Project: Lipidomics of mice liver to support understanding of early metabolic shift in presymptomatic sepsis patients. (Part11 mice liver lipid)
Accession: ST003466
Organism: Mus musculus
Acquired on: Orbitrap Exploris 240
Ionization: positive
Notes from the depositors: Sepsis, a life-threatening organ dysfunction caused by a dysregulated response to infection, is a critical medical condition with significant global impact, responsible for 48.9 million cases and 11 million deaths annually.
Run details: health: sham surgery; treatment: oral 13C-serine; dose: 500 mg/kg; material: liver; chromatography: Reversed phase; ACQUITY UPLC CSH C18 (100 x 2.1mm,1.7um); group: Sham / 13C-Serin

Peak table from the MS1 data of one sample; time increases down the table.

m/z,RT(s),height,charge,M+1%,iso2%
837.621,330,2.3e5,1,58,-
859.533,331,9.7e5,1,48,14
881.515,331,7.2e5,1,47,18
897.481,331,4.4e5,1,57,21
972.163,331,2.0e5,1,84,84
903.498,331,2.0e5,1,59,-
754.538,332,1.5e6,1,52,16
599.504,332,7.0e5,1,46,16
833.296,332,2.1e5,-,-,-
804.226,332,1.3e6,1,70,56
818.242,332,1.2e6,1,82,60
767.136,332,9.2e5,-,-,-
768.136,332,7.5e5,1,77,36
745.154,332,4.3e5,1,71,56
741.195,332,2.3e5,-,-,-
783.110,333,9.2e5,1,64,67
517.903,333,6.0e5,2,66,-
768.555,336,1.9e5,1,57,34
738.507,337,3.5e5,1,50,-
926.252,337,2.3e5,1,85,72
788.269,338,3.5e5,1,75,58
917.145,339,2.7e5,1,91,-
640.231,339,2.3e5,1,54,45
912.197,340,2.7e6,1,88,79
612.200,340,1.7e6,1,55,39
940.228,340,1.5e6,1,80,75
954.243,340,4.7e5,1,96,78
933.126,340,3.9e5,1,77,81
877.161,340,2.9e5,-,-,-
968.260,340,1.3e6,1,74,71
774.564,340,5.7e5,1,63,17
698.499,341,6.2e5,1,51,-
625.519,341,2.6e5,1,46,-
902.575,342,1.9e6,1,58,17
885.549,342,4.3e5,1,56,-
907.531,342,4.0e5,1,43,21
726.530,342,3.2e5,1,51,-
878.161,342,2.5e5,1,54,47
575.503,342,2.4e5,-,-,-
923.498,342,2.1e5,1,57,-
852.556,342,1.2e6,1,61,25
784.517,342,9.2e5,1,67,37
754.565,342,5.3e5,1,51,18
787.523,342,3.3e5,1,49,-
802.535,343,2.9e5,1,77,-
791.212,343,2.7e5,-,-,-
468.389,343,2.1e5,1,30,-
835.533,344,3.1e5,1,46,-
203.086,344,3.7e5,-,-,-
832.293,344,2.7e5,-,-,-
812.523,344,2.2e5,1,76,-
741.197,344,2.0e5,-,-,-
714.214,345,1.2e6,1,70,52
802.163,345,3.1e5,1,71,-
878.247,345,2.7e5,-,-,-
879.248,345,2.7e5,1,73,-
752.520,345,2.6e5,1,45,-
836.199,345,2.5e6,1,79,70
864.231,345,1.2e6,-,-,-
865.231,345,1.2e6,1,64,39
801.161,345,3.4e5,-,-,-
857.129,345,2.9e5,1,65,64
719.539,345,2.0e5,1,62,-
728.229,346,2.2e5,1,63,47
669.156,347,2.8e5,1,63,63
557.456,347,2.7e5,1,42,-
954.244,349,7.2e5,1,78,80
917.147,349,4.2e5,1,81,72
940.228,349,2.3e6,1,89,73
968.260,349,1.9e6,1,86,78
933.127,349,5.5e5,1,73,76
788.269,349,2.5e5,1,72,40
689.559,351,5.7e5,1,44,12
445.120,351,5.8e5,1,33,-
654.247,352,2.5e6,1,60,40
371.101,352,1.7e6,1,32,16
647.145,352,2.8e5,-,-,-
668.263,352,2.7e5,1,58,-
355.070,352,2.3e5,-,-,-
648.146,352,2.2e5,1,65,32
878.575,353,6.4e5,1,57,23
804.265,353,4.0e5,-,-,-
861.549,353,2.1e5,1,55,-
222.112,353,1.9e5,-,-,-
792.553,355,2.5e6,1,55,19
517.903,355,2.6e5,2,66,-
818.240,357,4.5e5,-,-,-
804.226,357,8.9e5,-,-,-
805.227,357,7.4e5,1,65,33
783.110,357,7.3e5,1,71,66
767.135,357,4.0e5,1,66,45
790.211,358,2.3e6,1,79,59
778.535,358,1.4e6,1,49,-
745.154,358,2.0e5,-,-,-
593.158,359,1.2e6,1,53,38
670.241,359,4.6e5,-,-,-
819.242,359,3.5e5,1,83,-
840.506,359,3.2e5,1,57,23
828.551,363,1.3e6,1,49,-
371.241,363,2.7e5,-,-,-
724.144,364,6.3e5,-,-,-
810.504,364,5.3e5,1,29,-
802.536,364,4.8e5,-,-,-
595.136,365,2.1e6,1,53,49
730.245,365,1.2e6,1,60,41
360.363,365,4.4e5,-,-,-
723.143,366,1.2e6,-,-,-
725.142,366,6.2e5,-,-,-
884.279,367,1.3e6,-,-,-
818.569,367,1.1e6,-,-,-
445.120,368,2.3e6,-,-,-
285.010,368,1.7e6,-,-,-
225.043,368,9.9e5,-,-,-
213.065,368,7.9e5,-,-,-
268.978,368,2.3e6,-,-,-
429.089,368,1.1e6,-,-,-
359.028,369,2.3e6,1,25,-
371.101,369,1.8e6,-,-,-
212.566,369,1.3e6,-,-,-
308.026,369,1.1e6,-,-,-
212.816,369,1.1e6,-,-,-
223.064,369,1.0e6,-,-,-
227.450,369,9.8e5,-,-,-
212.810,369,9.5e5,-,-,-
835.231,369,8.7e5,-,-,-
891.277,370,2.0e6,-,-,-
857.201,370,1.6e6,1,64,-
832.583,370,1.6e6,-,-,-
914.197,370,7.7e5,-,-,-
762.507,371,1.6e6,1,64,-
564.251,373,9.6e5,1,48,-
760.222,373,5.0e5,-,-,-
288.922,373,4.9e5,-,-,-
654.247,374,5.8e5,1,60,53
238.099,374,2.7e5,-,-,-
602.477,374,2.0e5,-,-,-
519.139,375,9.0e5,-,-,-
609.189,375,8.8e5,1,50,42
503.108,375,4.0e5,-,-,-
752.587,375,3.0e5,-,-,-
520.140,376,6.5e5,1,51,-
222.112,376,2.4e5,-,-,-
779.232,376,2.0e5,-,-,-
830.568,376,2.0e5,-,-,-
582.473,376,6.7e5,1,40,-
751.583,376,3.6e5,-,-,-
376.295,376,2.0e5,-,-,-
769.140,377,2.2e5,-,-,-
707.169,378,2.2e6,1,63,53
758.276,378,8.4e5,1,76,55
728.231,378,5.9e5,1,61,-
716.230,378,5.0e5,-,-,-
579.106,378,5.5e5,1,44,41
563.074,378,5.4e5,-,-,-
564.075,378,3.5e5,1,57,-
704.518,378,2.7e5,-,-,-
475.004,378,2.4e5,-,-,-
890.576,379,5.5e5,1,42,-
681.472,379,4.9e5,1,38,-
778.231,379,4.3e5,-,-,-
741.549,379,3.1e5,-,-,-
730.127,379,2.4e5,-,-,-
902.519,379,2.2e5,-,-,-
745.878,379,2.1e5,-,-,-
760.560,379,2.0e5,-,-,-
556.442,379,1.9e5,-,-,-
819.172,379,7.3e5,1,81,86
820.527,379,5.1e5,1,53,-
717.229,379,4.0e5,1,67,-
872.539,379,3.8e5,1,66,-
916.195,379,3.3e5,-,-,-
843.154,379,2.8e5,-,-,-
858.130,379,2.8e5,-,-,-
739.526,379,1.9e5,-,-,-
768.554,380,2.6e6,1,47,15
864.229,380,2.0e6,1,69,54
726.530,380,1.6e6,1,46,-
940.230,380,6.7e5,1,74,61
866.522,380,6.1e5,1,49,20
750.507,380,5.3e5,1,52,-
934.510,380,3.3e5,1,89,-
968.261,380,3.0e5,1,97,74
862.509,380,1.9e5,-,-,-
912.197,381,1.0e6,1,85,79
740.548,381,5.4e5,-,-,-
801.162,381,3.4e5,1,66,59
770.062,381,2.2e5,-,-,-
729.123,381,2.2e5,-,-,-
856.492,381,2.0e5,-,-,-
841.155,381,4.0e5,1,76,-
986.215,381,3.2e5,1,85,88
857.128,381,2.9e5,-,-,-
859.128,381,2.0e5,-,-,-
728.536,382,2.3e5,-,-,-
844.154,382,2.1e5,-,-,-
714.507,383,1.3e6,1,52,18
789.526,383,2.8e5,-,-,-
654.247,386,7.2e5,1,54,37
450.431,386,2.3e5,1,41,-
523.150,387,2.5e5,-,-,-
